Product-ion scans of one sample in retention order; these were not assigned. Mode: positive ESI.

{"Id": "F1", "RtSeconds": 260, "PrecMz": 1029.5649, "mz_values": [126.022, 353.245, 460.246, 462.265, 463.275, 478.261, 479.259, 480.273, 481.281, 496.269, 497.269, 498.280, 499.287, 514.286], "intensity_values": [7, 5, 7, 16, 3, 18, 5, 39, 11, 100, 30, 16, 3, 7]}

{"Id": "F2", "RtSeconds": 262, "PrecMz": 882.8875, "mz_values": [250.122, 388.096, 438.181, 501.180, 572.216, 573.223, 643.253, 644.259, 756.333, 757.338, 811.302, 855.403, 856.407, 882.890], "intensity_values": [32, 29, 27, 78, 79, 19, 100, 35, 70, 28, 35, 53, 21, 27]}

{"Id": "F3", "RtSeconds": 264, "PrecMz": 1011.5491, "mz_values": [460.250, 462.260, 463.265, 464.276, 465.282, 478.256, 480.272, 481.275, 496.267, 497.269, 498.283, 499.286, 514.277, 516.293], "intensity_values": [12, 100, 16, 42, 14, 24, 74, 14, 46, 14, 66, 13, 20, 31]}

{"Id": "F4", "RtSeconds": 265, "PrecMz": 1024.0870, "mz_values": [462.264, 480.275, 481.280, 482.278, 496.266, 498.284, 499.287, 500.288, 516.296, 517.297, 518.301, 1015.591, 1016.591, 1017.596], "intensity_values": [30, 51, 14, 9, 9, 100, 21, 9, 95, 22, 11, 37, 20, 12]}

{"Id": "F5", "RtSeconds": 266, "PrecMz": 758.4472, "mz_values": [263.144, 337.251, 338.255, 462.262, 463.276, 464.276, 465.282, 480.272, 482.275, 498.245, 498.285, 499.289, 516.294, 517.298], "intensity_values": [9, 29, 8, 100, 26, 50, 18, 29, 10, 12, 33, 10, 27, 9]}

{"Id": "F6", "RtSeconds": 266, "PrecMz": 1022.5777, "mz_values": [462.262, 463.269, 480.274, 481.278, 498.284, 499.287, 500.288, 516.294, 517.297, 518.294, 1015.591, 1016.597, 1017.587, 1018.592], "intensity_values": [29, 8, 41, 17, 69, 32, 7, 100, 22, 17, 38, 24, 9, 6]}

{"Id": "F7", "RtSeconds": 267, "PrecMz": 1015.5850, "mz_values": [337.247, 462.263, 463.266, 464.272, 480.179, 480.274, 481.278, 482.279, 498.283, 499.280, 500.289, 516.229, 516.290, 517.296], "intensity_values": [13, 100, 53, 9, 4, 73, 37, 4, 75, 27, 7, 5, 28, 6]}

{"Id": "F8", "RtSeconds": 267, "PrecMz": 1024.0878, "mz_values": [462.264, 463.266, 480.276, 481.279, 482.289, 498.227, 498.285, 499.285, 500.285, 516.294, 517.298, 1015.581, 1016.592, 1017.614], "intensity_values": [73, 15, 58, 24, 7, 8, 100, 41, 13, 98, 44, 39, 33, 8]}

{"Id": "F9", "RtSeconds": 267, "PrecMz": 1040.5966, "mz_values": [462.268, 463.258, 480.276, 498.288, 499.292, 516.295, 517.298, 518.309, 533.324, 538.282, 1031.582, 1032.589, 1033.581, 1034.579], "intensity_values": [36, 11, 35, 46, 18, 68, 20, 9, 26, 17, 100, 64, 32, 13]}

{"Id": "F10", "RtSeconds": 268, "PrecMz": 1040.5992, "mz_values": [462.264, 480.277, 481.279, 498.287, 499.291, 516.298, 517.302, 533.317, 534.332, 538.273, 1031.584, 1032.590, 1033.591, 1034.596], "intensity_values": [29, 31, 14, 58, 16, 58, 14, 25, 11, 23, 100, 64, 25, 15]}

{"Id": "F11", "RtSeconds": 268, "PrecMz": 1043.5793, "mz_values": [462.261, 463.267, 480.274, 481.281, 498.282, 499.296, 516.291, 517.299, 533.326, 534.332, 538.276, 1031.585, 1032.583, 1033.590], "intensity_values": [26, 10, 35, 10, 46, 12, 52, 15, 22, 13, 24, 100, 58, 40]}

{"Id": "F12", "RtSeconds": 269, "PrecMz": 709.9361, "mz_values": [186.120, 214.116, 233.164, 244.164, 263.135, 299.200, 311.175, 325.178, 327.200, 328.197, 357.240, 462.264, 480.272, 539.241], "intensity_values": [16, 100, 9, 34, 17, 16, 11, 10, 25, 10, 12, 28, 10, 16]}

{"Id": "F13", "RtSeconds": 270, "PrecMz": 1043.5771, "mz_values": [462.264, 480.271, 481.282, 498.287, 499.287, 516.296, 517.296, 533.320, 534.326, 538.273, 1031.591, 1032.583, 1033.590, 1034.587], "intensity_values": [29, 23, 18, 33, 16, 52, 18, 26, 11, 14, 100, 73, 28, 13]}

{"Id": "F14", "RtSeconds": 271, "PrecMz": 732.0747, "mz_values": [130.052, 147.072, 227.103, 227.174, 244.126, 245.124, 263.139, 310.209, 315.167, 329.154, 462.268, 463.259, 480.282, 498.297], "intensity_values": [6, 4, 7, 4, 100, 7, 5, 6, 10, 4, 20, 9, 7, 4]}

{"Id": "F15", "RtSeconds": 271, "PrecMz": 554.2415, "mz_values": [125.091, 129.107, 130.049, 217.162, 232.113, 286.131, 286.155, 317.184, 352.259, 462.258, 507.301, 518.212, 536.236, 554.245], "intensity_values": [7, 8, 9, 7, 7, 12, 8, 7, 7, 9, 7, 8, 17, 100]}

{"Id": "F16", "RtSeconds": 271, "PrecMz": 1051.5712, "mz_values": [462.261, 463.268, 480.273, 481.275, 498.290, 499.288, 500.292, 516.293, 517.299, 533.320, 538.277, 1031.579, 1032.588, 1033.563], "intensity_values": [33, 17, 40, 15, 88, 25, 17, 82, 23, 60, 24, 81, 100, 36]}

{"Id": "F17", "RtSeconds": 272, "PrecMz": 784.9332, "mz_values": [337.249, 462.264, 463.270, 464.264, 480.228, 480.275, 481.280, 498.286, 499.285, 516.299, 520.266, 538.278, 539.283, 540.281], "intensity_values": [6, 79, 21, 16, 6, 64, 21, 41, 10, 24, 17, 100, 27, 11]}

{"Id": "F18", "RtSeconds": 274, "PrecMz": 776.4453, "mz_values": [337.250, 338.254, 462.264, 463.268, 464.265, 480.275, 481.277, 482.277, 498.285, 499.286, 500.286, 516.296, 517.298, 518.298], "intensity_values": [12, 3, 100, 29, 8, 72, 22, 7, 64, 18, 6, 34, 9, 3]}

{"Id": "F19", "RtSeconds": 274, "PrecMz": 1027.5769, "mz_values": [337.253, 462.264, 463.267, 464.269, 480.273, 481.277, 498.284, 499.288, 516.294, 517.298, 518.291, 1013.569, 1014.577, 1015.594], "intensity_values": [1, 30, 6, 1, 54, 8, 91, 13, 100, 15, 2, 8, 3, 2]}

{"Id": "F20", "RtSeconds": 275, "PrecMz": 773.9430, "mz_values": [337.248, 338.251, 462.263, 463.265, 464.264, 480.274, 481.277, 482.276, 498.284, 499.287, 500.287, 516.294, 517.299, 518.292], "intensity_values": [9, 3, 100, 27, 8, 68, 20, 6, 65, 19, 6, 38, 11, 3]}

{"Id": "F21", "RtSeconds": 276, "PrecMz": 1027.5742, "mz_values": [337.250, 462.265, 463.267, 480.276, 481.278, 482.276, 498.285, 499.286, 516.296, 517.300, 518.304, 1013.576, 1014.572, 1015.589], "intensity_values": [1, 31, 4, 50, 8, 1, 100, 15, 94, 16, 1, 7, 2, 1]}

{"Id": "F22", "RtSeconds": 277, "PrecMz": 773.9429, "mz_values": [337.251, 338.255, 462.266, 463.269, 464.269, 480.277, 481.279, 482.279, 498.288, 499.291, 500.289, 516.298, 517.303, 518.300], "intensity_values": [11, 4, 100, 34, 9, 71, 18, 7, 72, 20, 6, 33, 9, 5]}

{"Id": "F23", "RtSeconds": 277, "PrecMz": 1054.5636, "mz_values": [337.254, 462.265, 463.265, 464.267, 480.279, 481.276, 498.288, 499.294, 500.299, 516.297, 517.305, 538.280, 539.283, 1054.571], "intensity_values": [15, 100, 29, 13, 48, 15, 55, 19, 15, 42, 15, 78, 31, 15]}

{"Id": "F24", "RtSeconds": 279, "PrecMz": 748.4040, "mz_values": [91.052, 133.057, 147.077, 227.170, 229.153, 431.227, 462.262, 463.274, 480.268, 481.265, 498.299, 505.296, 516.301, 623.423], "intensity_values": [8, 10, 8, 13, 15, 24, 100, 32, 10, 8, 9, 8, 11, 9]}

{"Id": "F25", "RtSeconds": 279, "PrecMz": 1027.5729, "mz_values": [337.254, 462.264, 463.264, 464.272, 480.274, 481.274, 498.284, 499.289, 516.295, 517.300, 518.301, 538.276, 1013.571, 1014.589], "intensity_values": [6, 53, 13, 4, 63, 11, 100, 12, 79, 19, 5, 7, 9, 5]}

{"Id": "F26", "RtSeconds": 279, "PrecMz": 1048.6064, "mz_values": [462.262, 463.268, 480.278, 481.283, 498.288, 499.290, 516.294, 517.300, 533.323, 538.278, 1031.591, 1032.585, 1033.577, 1033.634], "intensity_values": [75, 19, 58, 14, 57, 16, 60, 17, 50, 20, 100, 42, 15, 15]}

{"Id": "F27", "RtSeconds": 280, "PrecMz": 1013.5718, "mz_values": [337.249, 462.268, 463.271, 464.264, 480.263, 481.273, 482.278, 498.284, 499.291, 516.296, 517.302, 538.274, 1011.525, 1013.575], "intensity_values": [8, 64, 13, 24, 52, 36, 10, 100, 52, 78, 25, 14, 9, 20]}

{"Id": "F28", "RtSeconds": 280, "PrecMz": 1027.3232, "mz_values": [337.250, 462.268, 463.267, 464.261, 480.275, 481.278, 482.288, 498.283, 499.298, 516.298, 517.293, 533.320, 538.275, 1013.568], "intensity_values": [8, 100, 29, 7, 81, 16, 10, 98, 10, 92, 15, 10, 11, 12]}

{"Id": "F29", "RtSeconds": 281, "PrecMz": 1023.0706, "mz_values": [169.095, 263.135, 337.248, 462.262, 463.271, 464.263, 480.272, 481.282, 482.272, 498.285, 516.294, 533.306, 538.270, 1019.557], "intensity_values": [8, 11, 20, 100, 35, 11, 58, 9, 12, 35, 23, 9, 26, 11]}

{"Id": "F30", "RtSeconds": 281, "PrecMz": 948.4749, "mz_values": [204.084, 219.131, 337.250, 462.259, 463.264, 480.279, 481.284, 498.282, 499.289, 538.275, 539.300, 540.284, 554.241, 948.471], "intensity_values": [16, 12, 17, 98, 23, 48, 21, 23, 12, 17, 11, 10, 11, 100]}

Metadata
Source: Mus musculus
Instrument: maXis
Preparation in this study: Frozen tissue extracted with methanol-water (7:3), sulfadimethoxine internal standard; reverse phase C18 LC, ESI positive, maXis Impact HD QTOF.
Treatment: vehicle gavage
Health: healthy
Extract: methanol-water (7:3)
Method: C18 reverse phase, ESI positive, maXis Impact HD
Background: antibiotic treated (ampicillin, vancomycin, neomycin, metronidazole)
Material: duodenum
Project: Antibiotic Mice All Tissue
Repository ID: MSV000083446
